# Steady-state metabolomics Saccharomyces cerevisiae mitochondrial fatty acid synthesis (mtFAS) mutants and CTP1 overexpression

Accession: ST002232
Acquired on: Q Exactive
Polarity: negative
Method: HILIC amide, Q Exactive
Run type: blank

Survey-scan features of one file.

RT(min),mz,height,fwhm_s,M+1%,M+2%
5.85,147.057,2.1e6,9,-,-
5.85,94.041,2.0e6,2,-,-
5.85,151.052,1.8e6,11,-,-
5.85,147.076,1.1e6,2,-,-
5.86,97.041,2.8e6,2,-,-
5.86,172.071,2.4e6,6,-,-
5.86,217.073,1.9e6,9,-,-
5.86,110.044,1.7e6,2,-,-
5.86,137.047,1.1e6,2,-,-
5.86,140.047,1.0e6,2,-,-
5.87,107.013,1.3e6,5,-,-
5.88,82.041,5.5e6,2,-,-
5.88,106.045,4.6e6,1,-,-
5.88,114.010,1.7e6,3,-,-
5.88,134.040,1.5e6,4,-,-
5.88,113.036,1.4e6,11,-,-
5.88,128.013,1.3e6,4,-,-
5.88,80.002,1.1e6,6,-,-
5.88,157.016,1.0e6,2,-,-
5.88,131.013,9.7e5,5,-,-
5.88,120.061,1.2e6,5,-,-
5.89,139.052,1.9e6,7,-,-
5.89,199.099,1.3e6,7,-,-
5.89,174.067,4.6e6,8,-,-
5.89,226.073,3.0e6,6,-,-
5.89,166.062,2.3e6,9,-,-
5.89,242.105,1.9e6,5,-,-
5.89,226.110,1.6e6,6,-,-
5.89,192.078,1.4e6,9,-,-
5.89,193.073,1.2e6,9,-,-
5.89,188.047,1.1e6,8,-,-
5.89,163.052,1.1e6,11,-,-
5.89,188.066,1.0e6,4,-,-
5.89,211.099,9.4e5,11,-,-
5.89,201.078,4.3e6,8,15,-
5.89,228.089,3.9e6,6,10,-
5.89,203.094,3.2e6,8,-,-
5.89,255.100,2.8e6,3,-,-
5.89,178.062,2.4e6,13,-,-
5.89,240.089,2.4e6,3,-,-
5.89,213.078,2.4e6,7,-,-
5.89,190.062,2.4e6,9,-,-
5.89,176.083,2.3e6,8,-,-
5.89,215.094,2.2e6,4,-,-
5.89,253.084,2.0e6,3,-,-
5.89,267.100,2.0e6,4,-,-
5.89,203.058,1.8e6,9,-,-
5.89,186.067,1.7e6,8,-,-
5.89,188.083,1.7e6,8,-,-
5.89,187.099,1.5e6,4,-,-
5.89,244.084,1.5e6,6,-,-
5.89,180.078,1.4e6,9,-,-
5.89,263.105,1.4e6,6,-,-
5.89,209.083,1.3e6,3,-,-
5.89,246.099,1.3e6,4,-,-
5.89,258.099,1.2e6,6,-,-
5.89,168.057,1.2e6,8,-,-
5.89,149.083,1.2e6,7,-,-
5.89,281.115,1.2e6,3,-,-
5.89,292.131,1.2e6,3,-,-
5.89,252.089,1.1e6,4,-,-
5.90,85.004,5.6e6,12,-,-
5.90,172.052,3.1e6,8,-,-
5.90,145.041,1.5e6,8,-,-
5.90,149.055,1.3e6,4,-,-
5.90,160.088,1.2e6,6,-,-
5.90,184.071,9.8e5,6,-,-
5.90,82.041,5.3e6,1,-,-
5.90,154.062,1.3e6,7,-,-
5.90,204.078,1.1e6,7,-,-
5.90,141.067,9.9e5,13,-,-
5.90,133.057,9.5e5,4,-,-
5.91,222.079,2.7e6,6,-,-
5.91,249.089,2.3e6,6,-,-
5.91,254.105,1.3e6,6,-,-
5.91,211.063,1.3e6,6,-,-
5.91,231.089,1.2e6,6,-,-
5.91,227.094,1.1e6,7,-,-
5.91,230.105,2.1e6,7,-,-
5.91,236.094,1.5e6,6,-,-
5.92,82.030,6.1e6,2,-,-
5.92,82.041,4.5e6,3,-,-
5.93,96.960,1.2e6,9,-,-
5.94,82.030,6.6e6,3,-,-
5.94,103.018,1.1e6,2,-,-
5.94,148.063,1.1e6,2,-,-
5.95,129.033,1.1e6,2,-,-
5.95,101.000,1.0e6,1,-,-
5.99,98.025,2.5e6,3,-,-
5.99,94.005,1.0e6,3,-,-
6.00,129.034,1.2e6,2,-,-
6.01,108.021,3.0e6,1,-,-
6.01,82.041,2.8e6,1,-,-
6.01,141.021,2.4e6,2,-,-
6.01,104.026,1.8e6,1,-,-
6.01,124.015,1.8e6,2,-,-
6.01,121.028,1.7e6,2,-,-
6.01,102.010,1.5e6,1,-,-
6.01,103.018,1.3e6,1,-,-
6.01,77.014,1.1e6,1,-,-
6.01,75.009,9.9e5,4,-,-
6.01,128.026,9.4e5,2,-,-
6.04,217.003,6.4e6,1,6,-
6.04,201.026,1.6e6,1,-,-
6.04,202.987,9.6e5,1,-,-
6.04,85.004,4.9e6,7,-,-
6.05,122.036,2.6e6,1,-,-
6.05,82.030,1.3e6,1,-,-
6.09,83.025,3.5e6,1,-,-
6.09,98.025,1.9e6,1,-,-
6.09,93.010,2.1e6,3,-,-
6.09,107.037,1.2e6,1,-,-
6.50,85.004,9.3e5,3,-,-
6.57,85.004,9.5e5,3,-,-
6.82,234.976,1.2e6,43,7,-
6.84,201.026,3.3e6,40,10,-
6.86,202.988,1.2e6,33,-,-
6.87,184.010,1.1e6,34,-,-
6.91,128.036,1.7e6,5,6,-
6.97,106.041,1.7e6,12,-,-
7.02,146.966,2.4e6,313,-,-
7.10,130.088,1.4e6,23,-,-
7.61,184.010,1.3e6,49,-,-
7.61,202.988,1.2e6,50,-,-
7.62,201.026,4.4e6,50,-,-
7.68,234.976,1.3e6,54,-,-
8.19,135.045,3.1e6,5,9,-
8.19,179.035,6.3e6,5,10,1
8.40,278.981,9.4e5,23,-,-
8.42,215.033,9.5e5,24,-,-
9.66,85.004,9.4e5,2,-,-
10.03,85.004,1.1e6,16,-,-
10.19,106.041,2.7e6,3,5,-
11.42,96.960,5.3e6,7,-,-
11.44,136.892,2.3e6,9,-,-
11.90,96.960,3.7e6,11,-,-
11.94,106.041,1.0e6,3,6,-
12.46,404.104,1.1e6,8,-,-
12.63,141.017,2.5e6,49,5,-
12.70,217.003,5.1e6,64,-,-
12.71,201.026,2.5e6,64,-,-
12.85,566.157,6.6e6,4,19,6
12.86,539.138,2.4e6,4,21,30
13.24,116.929,5.2e6,272,-,-
14.47,106.041,1.3e6,80,-,-
15.73,75.009,1.1e6,1,-,-
15.77,75.009,1.6e6,1,-,-
15.82,75.009,1.7e6,1,-,-
15.85,98.025,1.2e6,4,-,-
15.88,75.009,1.7e6,2,-,-
15.96,75.009,2.2e6,1,-,-
15.98,194.906,3.9e6,18,-,-
15.98,75.009,1.9e6,1,-,-
16.03,75.009,1.5e6,1,-,-
16.09,75.009,1.9e6,1,-,-
16.11,98.025,1.5e6,3,-,-
16.14,75.009,2.3e6,3,-,-
16.17,194.906,3.6e6,3,-,-
16.18,75.009,2.6e6,2,-,-
16.20,98.025,1.8e6,2,5,-
16.21,194.906,3.2e6,10,-,-
16.23,75.009,2.6e6,2,-,-
16.30,75.009,2.8e6,4,-,-
16.31,134.895,1.6e6,11,-,-
16.31,85.004,1.4e6,3,-,-
16.36,85.004,1.3e6,3,-,-
16.43,85.005,9.7e5,1,-,-
16.43,98.025,1.9e6,10,-,-
16.44,75.009,2.5e6,2,-,-
16.47,116.929,4.3e6,2,-,-
16.47,194.906,3.2e6,2,-,-
16.47,134.895,1.7e6,2,-,-
16.48,85.004,9.6e5,1,-,-
16.57,194.906,2.9e6,2,-,-
16.57,134.895,1.3e6,2,-,-
16.57,116.929,4.1e6,2,-,-
16.57,141.017,9.7e5,2,4,-
16.59,75.009,2.2e6,2,-,-
16.61,85.005,1.1e6,1,-,-
16.64,134.895,1.6e6,5,-,-
16.69,98.025,1.8e6,3,-,-
16.71,85.004,9.9e5,2,-,-
16.72,75.009,2.6e6,3,-,-
16.83,194.906,3.6e6,1,-,-
16.83,134.895,1.8e6,2,-,-
16.87,98.025,1.7e6,3,-,-
16.87,85.004,1.5e6,3,-,-
16.88,75.009,1.9e6,1,-,-
16.93,134.895,1.5e6,5,-,-
16.95,75.009,2.5e6,3,3,-
16.96,75.009,1.1e6,1,-,-
17.04,194.906,3.2e6,4,-,-
17.04,134.895,1.7e6,3,-,-
17.06,85.004,1.3e6,5,-,-
17.07,98.025,1.7e6,2,-,-
17.07,75.009,2.4e6,8,-,-
17.11,75.009,2.2e6,1,-,-
17.17,75.009,2.2e6,3,-,-
17.20,85.004,1.5e6,7,-,-
17.35,98.025,1.6e6,5,-,-
